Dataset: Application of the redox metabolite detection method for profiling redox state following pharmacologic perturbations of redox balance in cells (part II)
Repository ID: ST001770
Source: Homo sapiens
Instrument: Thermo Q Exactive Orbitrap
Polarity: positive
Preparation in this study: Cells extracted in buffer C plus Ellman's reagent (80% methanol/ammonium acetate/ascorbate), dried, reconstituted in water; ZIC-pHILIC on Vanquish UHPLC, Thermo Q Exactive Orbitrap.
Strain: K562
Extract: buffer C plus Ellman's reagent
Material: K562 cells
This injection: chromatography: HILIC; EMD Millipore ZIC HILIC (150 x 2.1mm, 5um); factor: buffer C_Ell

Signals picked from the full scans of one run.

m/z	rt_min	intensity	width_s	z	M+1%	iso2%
136.950	18.01	8.0e4	245	-	-	-
203.993	18.01	4.8e4	105	-	-	-
120.023	18.04	5.7e4	166	-	-	-
146.159	18.04	5.5e4	77	-	-	-
146.171	18.08	5.7e4	22	-	-	-
710.219	18.08	5.6e4	13	-	-	-
212.105	18.08	5.2e4	20	-	-	-
162.929	18.11	1.4e5	243	-	-	-
128.107	18.11	5.0e4	215	-	-	-
143.039	18.15	2.1e5	197	-	-	-
296.925	18.15	1.1e5	149	-	-	-
260.911	18.15	5.0e4	66	-	-	-
169.122	18.19	5.8e4	256	-	-	-
710.076	18.30	7.3e4	22	-	-	-
362.897	18.33	5.4e4	74	-	-	-
102.013	18.33	5.1e4	166	-	-	-
621.191	18.41	5.1e4	13	-	-	-
198.962	18.44	5.8e4	88	-	-	-
181.939	18.48	6.6e4	22	-	-	-
710.219	18.48	5.7e4	9	-	-	-
218.948	18.52	1.2e5	92	-	-	-
287.221	18.52	5.8e4	252	-	-	-
244.902	18.52	5.7e4	72	-	-	-
260.879	18.52	4.7e4	42	-	-	-
164.930	18.55	2.9e5	250	-	-	-
144.927	18.55	8.2e4	105	-	-	-
120.972	18.55	7.7e4	237	-	-	-
621.442	18.55	4.7e4	20	-	-	-
186.944	18.59	2.7e5	53	1	12	14
202.921	18.59	2.6e5	64	-	-	-
186.912	18.59	2.4e5	33	-	-	-
226.904	18.59	2.1e5	13	-	-	-
140.971	18.59	2.0e5	59	-	-	-
268.893	18.59	2.0e5	13	-	-	-
226.936	18.59	1.8e5	26	-	-	-
180.964	18.59	1.8e5	37	-	-	-
292.907	18.59	1.7e5	13	-	-	-
484.894	18.59	9.8e4	24	-	-	-
206.943	18.59	5.6e4	28	-	-	-
123.117	18.59	5.2e4	254	-	-	-
306.901	18.59	4.7e4	11	-	-	-
284.919	18.59	4.7e4	20	-	-	-
242.913	18.59	4.6e4	9	-	-	-
266.896	18.63	1.6e5	13	-	-	-
308.885	18.63	1.4e5	13	-	-	-
374.856	18.63	1.3e5	13	-	-	-
414.849	18.63	1.0e5	13	-	-	-
286.927	18.63	9.2e4	13	-	-	-
546.793	18.63	9.2e4	13	-	-	-
358.879	18.63	9.1e4	24	-	-	-
332.868	18.63	7.9e4	20	-	-	-
464.843	18.63	7.9e4	11	-	-	-
570.808	18.63	6.6e4	15	-	-	-
482.822	18.63	6.5e4	11	-	-	-
312.906	18.63	5.2e4	11	-	-	-
378.904	18.63	5.2e4	11	-	-	-
652.757	18.63	5.1e4	9	-	-	-
480.820	18.63	4.8e4	11	-	-	-
352.899	18.63	4.7e4	9	-	-	-
145.049	18.63	4.6e4	50	-	-	-
398.840	18.63	4.5e4	9	-	-	-
484.842	18.66	6.6e4	11	-	-	-
146.171	18.66	6.4e4	11	-	-	-
125.036	18.70	8.8e4	120	-	-	-
146.159	18.70	6.7e4	13	-	-	-
130.142	18.73	1.2e5	61	-	-	-
149.117	18.73	5.7e4	256	-	-	-
130.957	18.77	2.9e5	6	-	-	-
128.947	18.84	8.4e5	17	-	-	-
128.946	18.84	2.7e5	6	-	-	-
296.050	18.84	1.5e5	15	-	-	-
120.055	18.84	9.3e4	20	-	-	-
447.346	18.88	2.1e5	23	-	-	-
537.165	18.88	1.5e5	11	-	-	-
212.032	18.91	8.2e5	34	-	-	-
477.845	18.91	5.7e5	21	-	-	-
645.809	18.91	4.4e5	21	-	-	-
128.914	18.91	4.1e5	15	-	-	-
274.935	18.91	3.5e5	26	-	-	-
517.863	18.91	2.8e5	17	-	-	-
297.920	18.91	2.5e5	15	-	-	-
170.950	18.91	2.1e5	28	-	-	-
307.895	18.91	2.0e5	5	-	-	-
784.743	18.91	1.9e5	13	-	-	-
128.935	18.91	1.9e5	9	-	-	-
84.963	18.91	1.5e5	26	-	-	-
823.292	18.91	1.3e5	17	-	-	-
655.329	18.91	1.2e5	9	-	-	-
235.080	18.91	1.1e5	15	-	-	-
753.745	18.91	9.5e4	9	-	-	-
519.838	18.95	9.4e5	17	-	-	-
583.810	18.95	6.0e5	19	-	-	-
685.827	18.95	5.7e5	19	-	-	-
234.907	18.95	5.2e5	21	-	-	-
833.782	18.95	5.1e5	21	-	-	-
950.736	18.95	4.5e5	19	-	-	-
128.944	18.95	4.5e5	13	-	-	-
274.897	18.95	4.4e5	19	-	-	-
802.782	18.95	4.3e5	17	-	-	-
740.782	18.95	4.1e5	21	-	-	-
531.831	18.95	3.3e5	17	1	42	-
884.791	18.95	3.2e5	21	-	-	-
835.755	18.95	3.0e5	21	-	-	-
340.859	18.95	2.9e5	19	-	-	-
793.763	18.95	2.8e5	23	-	-	-
711.753	18.95	2.7e5	19	-	-	-
853.789	18.95	2.6e5	21	-	-	-
572.818	18.95	2.2e5	6	-	-	-
721.776	18.95	2.0e5	19	-	-	-
887.264	18.95	1.7e5	13	-	-	-
465.885	18.95	1.7e5	19	-	-	-
542.320	18.95	1.6e5	17	-	-	-
594.830	18.95	1.2e5	17	-	-	-
899.727	18.95	1.2e5	15	-	-	-
234.821	18.95	1.1e5	23	-	-	-
129.154	18.95	1.0e5	15	-	-	-
77.641	18.95	6.2e4	9	-	-	-
499.827	18.98	9.7e5	19	-	-	-
212.935	18.98	9.6e5	23	-	-	-
466.841	18.98	9.0e5	19	-	-	-
844.773	18.98	8.3e5	19	-	-	-
539.846	18.98	8.2e5	19	-	-	-
749.800	18.98	8.1e5	15	-	-	-
561.827	18.98	8.1e5	19	-	-	-
612.836	18.98	7.4e5	19	-	-	-
707.809	18.98	7.2e5	15	-	-	-
656.800	18.98	7.2e5	19	-	-	-
398.884	18.98	7.1e5	19	-	-	-
603.819	18.98	7.0e5	21	-	-	-
718.800	18.98	6.7e5	21	-	-	-
727.818	18.98	6.1e5	15	-	-	-
729.791	18.98	5.8e5	21	-	-	-
316.187	18.98	5.7e5	36	-	-	-
696.818	18.98	5.3e5	23	-	-	-
709.782	18.98	5.1e5	17	-	-	-
866.756	18.98	5.0e5	21	-	-	-
751.772	18.98	4.4e5	15	-	-	-
870.699	18.98	4.4e5	15	-	-	-
954.681	18.98	4.3e5	19	-	-	-
769.809	18.98	4.2e5	19	-	-	-
875.774	18.98	3.5e5	17	-	-	-
700.765	18.98	3.3e5	13	-	-	-
888.738	18.98	3.3e5	13	-	-	-
157.083	18.98	2.9e5	28	-	-	-
824.764	18.98	2.8e5	19	-	-	-
837.724	18.98	2.3e5	23	-	-	-
689.771	18.98	2.0e5	19	-	-	-
509.347	18.98	1.9e5	15	-	-	-
436.356	18.98	1.7e5	19	-	-	-
526.830	18.98	1.6e5	17	-	-	-
70.754	18.98	1.6e5	17	-	-	-
213.145	18.98	1.5e5	13	-	-	-
644.338	18.98	1.3e5	13	-	-	-
374.856	18.98	1.2e5	24	-	-	-
73.196	18.98	1.2e5	17	-	-	-
398.871	18.98	1.1e5	21	-	-	-
72.758	18.98	9.4e4	13	-	-	-
75.200	18.98	8.8e4	13	-	-	-
72.757	18.98	6.6e4	15	-	-	-
906.774	19.02	9.0e5	19	1	13	-
393.863	19.02	8.5e5	21	-	-	-
665.818	19.02	7.8e5	19	-	-	-
497.855	19.02	7.7e5	19	-	-	-
623.827	19.02	7.7e5	19	-	-	-
687.800	19.02	7.3e5	17	-	-	-
634.818	19.02	6.9e5	19	-	-	-
466.854	19.02	6.7e5	23	-	-	-
601.845	19.02	6.5e5	21	-	-	-
928.756	19.02	6.4e5	21	1	19	-
550.837	19.02	6.3e5	21	-	-	-
791.791	19.02	6.0e5	19	-	-	-
360.877	19.02	5.9e5	21	-	-	-
780.800	19.02	5.9e5	19	-	-	-
813.774	19.02	5.4e5	19	-	-	-
667.791	19.02	5.1e5	17	-	-	-
800.809	19.02	5.1e5	19	-	-	-
413.872	19.02	5.0e5	21	-	-	-
848.718	19.02	4.1e5	17	-	-	-
932.701	19.02	4.0e5	19	-	-	-
274.923	19.02	4.0e5	17	-	-	-
625.800	19.02	4.0e5	13	-	-	-
864.782	19.02	3.8e5	17	-	-	-
358.917	19.02	3.8e5	26	-	-	-
917.765	19.02	3.6e5	17	-	-	-
855.764	19.02	3.5e5	21	-	-	-
694.845	19.02	3.5e5	19	-	-	-
815.746	19.02	3.4e5	23	-	-	-
886.764	19.02	3.4e5	19	-	-	-
762.762	19.02	3.3e5	17	-	-	-
811.801	19.02	3.2e5	17	-	-	-
910.721	19.02	3.1e5	19	-	-	-
590.854	19.02	2.9e5	19	-	-	-
877.744	19.02	2.8e5	13	-	-	-
674.836	19.02	2.8e5	19	-	-	-
939.745	19.02	2.7e5	19	-	-	-
582.271	19.02	2.5e5	45	-	-	-
572.802	19.02	2.4e5	9	-	-	-
340.902	19.02	2.4e5	19	-	-	-
444.872	19.02	2.3e5	17	-	-	-
822.739	19.02	2.2e5	15	-	-	-
128.941	19.02	2.0e5	13	-	-	-
307.895	19.02	1.8e5	5	-	-	-
792.291	19.02	1.7e5	15	-	-	-
761.292	19.02	1.5e5	11	-	-	-
425.364	19.02	1.4e5	17	-	-	-
846.744	19.02	1.3e5	19	-	-	-
425.286	19.02	1.3e5	17	-	-	-
292.920	19.02	1.3e5	11	-	-	-
859.706	19.02	1.3e5	13	-	-	-
750.301	19.02	1.1e5	17	-	-	-
317.915	19.02	1.1e5	13	-	-	-
77.643	19.02	1.1e5	11	-	-	-
75.200	19.02	9.7e4	15	-	-	-
571.347	19.02	9.1e4	9	-	-	-
686.329	19.02	8.7e4	17	-	-	-
276.913	19.06	9.1e5	23	-	-	-
605.791	19.06	7.5e5	19	-	-	-
413.859	19.06	7.0e5	17	-	-	-
643.837	19.06	7.0e5	17	-	-	-
528.855	19.06	5.5e5	19	-	-	-
771.782	19.06	5.4e5	19	-	-	-
594.801	19.06	5.3e5	23	-	-	-
625.785	19.06	4.5e5	21	-	-	-
559.854	19.06	4.2e5	19	-	-	-
128.991	19.06	3.6e5	17	-	-	-
968.772	19.06	3.1e5	17	-	-	-
610.863	19.06	3.1e5	19	-	-	-
897.755	19.06	3.1e5	17	-	-	-
119.085	19.06	2.2e5	80	-	-	-
475.872	19.06	2.0e5	15	-	-	-
128.968	19.06	2.0e5	19	-	-	-
708.309	19.06	1.8e5	17	-	-	-
976.664	19.06	1.8e5	13	-	-	-
758.817	19.06	1.8e5	11	-	-	-
895.781	19.06	1.7e5	17	-	-	-
635.319	19.06	1.6e5	9	-	-	-
959.754	19.06	1.5e5	15	-	-	-
371.881	19.06	1.5e5	21	-	-	-
908.745	19.06	1.5e5	23	-	-	-
719.301	19.06	1.4e5	15	-	-	-
778.828	19.06	1.2e5	15	-	-	-
602.348	19.06	1.2e5	15	-	-	-
235.012	19.06	9.9e4	17	-	-	-
455.863	19.09	4.0e5	21	-	-	-
773.754	19.09	1.8e5	26	-	-	-
252.024	19.09	1.6e5	32	-	-	-
697.320	19.09	1.6e5	9	-	-	-
717.830	19.09	1.3e5	9	-	-	-
394.364	19.09	1.1e5	11	-	-	-
261.120	19.09	9.2e4	24	-	-	-
128.928	19.09	8.2e4	9	-	-	-
128.754	19.09	7.8e4	9	-	-	-
166.974	19.13	3.2e5	39	-	-	-
296.050	19.13	1.5e5	17	-	-	-
128.971	19.13	1.3e5	21	-	-	-
805.756	19.13	1.0e5	9	-	-	-
116.070	19.13	8.9e4	9	-	-	-
266.896	19.13	7.6e4	24	-	-	-
128.959	19.16	6.5e5	28	-	-	-
164.930	19.16	1.5e5	28	-	-	-
484.894	19.16	1.4e5	22	-	-	-
256.058	19.16	1.3e5	39	-	-	-
128.993	19.20	1.9e5	11	-	-	-
365.125	19.20	1.8e5	24	-	-	-
236.072	19.20	6.3e4	13	-	-	-
729.244	19.23	3.7e5	24	-	-	-
707.262	19.23	1.6e5	19	-	-	-
128.945	19.23	1.3e5	6	-	-	-
142.948	19.23	7.3e4	22	-	-	-
538.162	19.23	7.0e4	24	-	-	-
239.148	19.23	5.2e4	22	-	-	-
685.279	19.27	4.3e5	26	1	29	12
140.971	19.27	1.8e5	17	-	-	-
186.911	19.27	9.4e4	24	-	-	-
376.116	19.27	5.7e4	11	-	-	-
136.075	19.27	5.3e4	22	-	-	-
206.943	19.27	4.6e4	15	-	-	-
162.929	19.31	8.2e4	26	-	-	-
730.246	19.31	7.7e4	17	-	-	-
100.112	19.31	5.6e4	28	-	-	-
84.044	19.31	4.8e4	11	-	-	-
684.199	19.31	4.5e4	24	-	-	-
343.143	19.34	6.8e5	39	2	26	-
127.039	19.34	5.6e4	31	-	-	-
150.112	19.34	5.6e4	31	-	-	-
141.091	19.34	5.2e4	39	-	-	-
146.159	19.38	7.0e4	31	-	-	-
153.127	19.38	5.3e4	15	-	-	-
167.106	19.38	4.7e4	22	-	-	-
462.819	19.45	3.5e5	9	-	-	-
502.812	19.45	2.2e5	9	-	-	-
568.783	19.45	2.1e5	9	-	-	-
250.891	19.49	9.9e5	9	-	-	-
290.883	19.49	8.5e5	9	-	-	-
356.855	19.49	5.5e5	11	-	-	-
396.847	19.49	5.1e5	9	-	-	-
184.920	19.49	4.4e5	11	-	-	-
334.873	19.49	1.5e5	9	-	-	-
224.912	19.49	9.2e4	9	-	-	-
84.911	19.49	8.7e4	20	-	-	-
340.267	19.49	5.3e4	22	-	-	-
177.091	19.49	4.7e4	33	-	-	-
266.865	19.52	8.9e5	9	-	-	-
306.857	19.52	6.2e5	9	-	-	-
372.829	19.52	3.9e5	9	-	-	-
94.929	19.52	3.2e5	7	-	-	-
388.803	19.52	2.8e5	7	-	-	-
284.196	19.52	6.2e4	15	-	-	-
200.893	19.56	5.1e5	11	-	-	-
322.831	19.56	4.9e5	9	-	-	-
404.777	19.56	2.6e5	9	-	-	-
366.821	19.56	1.0e5	9	-	-	-
202.892	19.56	7.0e4	11	-	-	-
313.175	19.56	5.2e4	28	-	-	-
282.839	19.60	8.8e5	13	-	-	-
338.805	19.60	3.6e5	13	-	-	-
420.751	19.60	2.2e5	11	-	-	-
284.837	19.60	2.0e5	11	-	-	-
382.795	19.60	1.6e5	13	-	-	-
482.751	19.60	1.2e5	11	-	-	-
542.689	19.60	1.1e5	9	-	-	-
520.708	19.60	9.7e4	11	-	-	-
544.751	19.60	8.9e4	9	-	-	-
444.795	19.60	6.1e4	11	-	-	-
606.751	19.60	5.8e4	11	-	-	-
384.793	19.60	4.9e4	11	-	-	-
78.956	19.63	4.8e5	24	-	-	-
476.717	19.63	1.2e5	9	-	-	-
558.662	19.63	1.0e5	11	-	-	-
582.706	19.63	7.2e4	9	-	-	-
422.749	19.63	6.6e4	9	-	-	-
782.616	19.63	6.0e4	9	-	-	-
160.896	19.63	5.4e4	11	-	-	-
644.707	19.63	5.4e4	9	-	-	-
820.572	19.63	4.6e4	9	-	-	-
218.865	19.67	2.4e5	24	-	-	-
538.680	19.67	9.1e4	26	-	-	-
760.636	19.67	8.3e4	35	-	-	-
560.661	19.67	5.9e4	13	-	-	-
421.172	19.67	4.8e4	26	-	-	-
354.779	19.71	6.6e5	24	-	-	-
398.769	19.71	3.8e5	24	-	-	-
436.724	19.71	3.0e5	33	-	-	-
176.866	19.71	2.8e5	15	-	-	-
356.777	19.71	2.4e5	22	-	-	-
260.857	19.71	2.1e5	22	-	-	-
498.725	19.71	1.9e5	35	-	-	-
360.813	19.71	1.9e5	20	-	-	-
560.725	19.71	1.8e5	37	-	-	-
198.922	19.71	1.8e5	35	-	-	-
536.682	19.71	1.7e5	35	-	-	-
460.769	19.71	1.6e5	26	-	-	-
622.725	19.71	1.4e5	28	-	-	-
400.767	19.71	1.4e5	24	-	-	-
598.681	19.71	1.3e5	35	-	-	-
660.681	19.71	1.1e5	37	-	-	-
333.165	19.71	1.1e5	39	-	-	-
176.885	19.71	9.7e4	20	-	-	-
494.689	19.71	8.5e4	37	-	-	-
562.723	19.71	8.3e4	33	-	-	-
462.767	19.71	7.4e4	22	-	-	-
212.851	19.71	7.0e4	46	-	-	-
262.855	19.71	5.8e4	24	-	-	-
738.590	19.71	5.5e4	33	-	-	-
818.566	19.71	5.4e4	11	-	-	-
762.635	19.71	5.0e4	28	-	-	-
322.857	19.71	4.7e4	13	-	-	-
156.042	19.71	4.5e4	20	-	-	-
194.877	19.74	1.1e5	35	-	-	-
800.591	19.74	8.9e4	31	-	-	-
662.679	19.74	8.8e4	22	-	-	-
500.723	19.74	8.6e4	37	-	-	-
254.864	19.74	8.3e4	41	-	-	-
624.723	19.74	8.0e4	20	-	-	-
172.919	19.74	7.6e4	52	-	-	-
302.808	19.74	7.5e4	17	-	-	-
236.837	19.74	7.4e4	17	-	-	-
140.917	19.74	6.9e4	26	-	-	-
576.635	19.74	6.7e4	35	-	-	-
440.785	19.74	6.3e4	17	-	-	-
700.635	19.74	5.7e4	33	-	-	-
838.545	19.74	5.3e4	28	-	-	-
362.811	19.74	4.9e4	17	-	-	-
98.926	19.74	4.8e4	17	-	-	-
198.898	19.74	4.7e4	37	-	-	-
234.839	19.78	6.8e5	20	-	-	-
180.871	19.78	5.3e5	22	-	-	-
576.699	19.78	4.5e5	20	-	-	-
243.980	19.78	4.3e5	30	-	-	-
138.919	19.78	4.0e5	26	-	-	-
338.831	19.78	2.7e5	20	-	-	-
478.741	19.78	2.4e5	22	-	-	-
318.782	19.78	2.1e5	20	-	-	-
438.722	19.78	1.3e5	24	-	-	-
492.691	19.78	1.2e5	35	-	-	-
538.744	19.78	1.2e5	17	-	-	-
778.609	19.78	1.1e5	24	-	-	-
798.592	19.78	1.1e5	33	-	-	-
754.564	19.78	1.0e5	22	-	-	-
600.679	19.78	8.2e4	22	-	-	-
